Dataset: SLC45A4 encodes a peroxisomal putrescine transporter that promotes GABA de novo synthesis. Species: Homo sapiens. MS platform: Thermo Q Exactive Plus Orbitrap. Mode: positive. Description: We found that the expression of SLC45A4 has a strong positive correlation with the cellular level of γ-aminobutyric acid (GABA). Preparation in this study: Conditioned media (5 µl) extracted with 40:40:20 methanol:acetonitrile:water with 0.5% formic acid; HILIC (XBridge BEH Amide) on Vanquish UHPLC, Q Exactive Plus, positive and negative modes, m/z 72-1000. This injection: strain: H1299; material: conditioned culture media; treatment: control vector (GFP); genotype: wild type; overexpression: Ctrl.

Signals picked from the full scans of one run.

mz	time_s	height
270.155	274	6.1e5
335.106	275	1.1e7
540.890	276	2.7e6
523.863	276	6.0e5
554.906	276	1.4e7
571.933	276	1.1e7
537.879	276	3.9e6
578.906	276	3.2e6
552.911	276	2.6e6
569.937	276	2.1e6
557.917	276	2.0e6
597.912	276	1.0e6
614.939	276	9.0e5
564.890	276	7.6e5
535.884	276	7.4e5
600.923	276	6.3e5
583.896	276	6.1e5
576.911	276	5.5e5
588.959	276	5.2e5
595.935	276	5.1e5
146.165	280	6.3e5
595.934	282	4.5e5
556.910	282	4.4e5
419.276	283	6.9e5
231.084	284	5.7e5
150.059	285	3.9e6
133.032	285	4.9e5
353.117	287	2.4e6
118.087	295	1.1e7
176.140	295	9.4e5
104.108	301	8.6e6
139.050	306	6.8e5
182.081	316	2.7e6
217.105	320	5.7e5
152.203	324	8.3e5
199.001	326	7.2e6
222.055	326	5.5e5
173.079	326	5.3e5
104.993	326	4.8e5
165.051	326	1.2e6
152.203	328	8.6e5
140.002	328	6.2e5
181.029	329	4.0e6
118.087	329	1.0e7
122.082	337	2.9e6
200.023	337	6.9e5
106.087	337	4.2e5
89.035	337	4.2e5
157.134	339	3.8e6
164.113	339	1.7e6
152.203	340	2.1e6
241.050	340	6.3e5
116.071	341	1.3e7
176.140	342	1.2e6
265.112	343	4.0e6
122.072	343	4.4e5
120.967	346	8.0e5
136.940	346	6.3e6
189.053	346	7.6e5
234.917	346	6.3e5
218.943	346	4.6e5
94.930	346	1.6e6
176.876	347	1.2e6
233.079	347	1.1e6
79.990	347	5.5e5
160.902	347	7.0e5
156.042	347	6.5e5
152.203	348	4.0e6
203.223	348	2.0e6
399.178	348	1.4e6
277.105	348	5.0e5
247.167	352	7.3e5
315.018	352	1.3e6
224.018	352	6.9e5
299.044	352	1.1e6
274.039	352	5.6e5
555.908	353	4.4e5
112.113	353	4.2e5
571.933	354	2.4e6
569.937	354	4.9e5
277.062	354	7.1e7
354.170	354	5.0e5
239.106	355	6.2e7
297.159	355	8.9e6
515.162	355	2.3e6
478.208	355	5.4e5
326.150	355	4.8e5
477.205	356	2.9e6
533.125	356	5.4e5
261.088	356	2.2e7
298.155	356	7.9e6
499.187	356	1.6e6
302.115	356	1.0e6
115.087	359	5.8e5
122.081	360	1.2e6
175.001	360	8.4e5
554.906	360	1.9e6
537.879	360	5.1e5
419.275	360	6.1e5
208.044	362	8.3e5
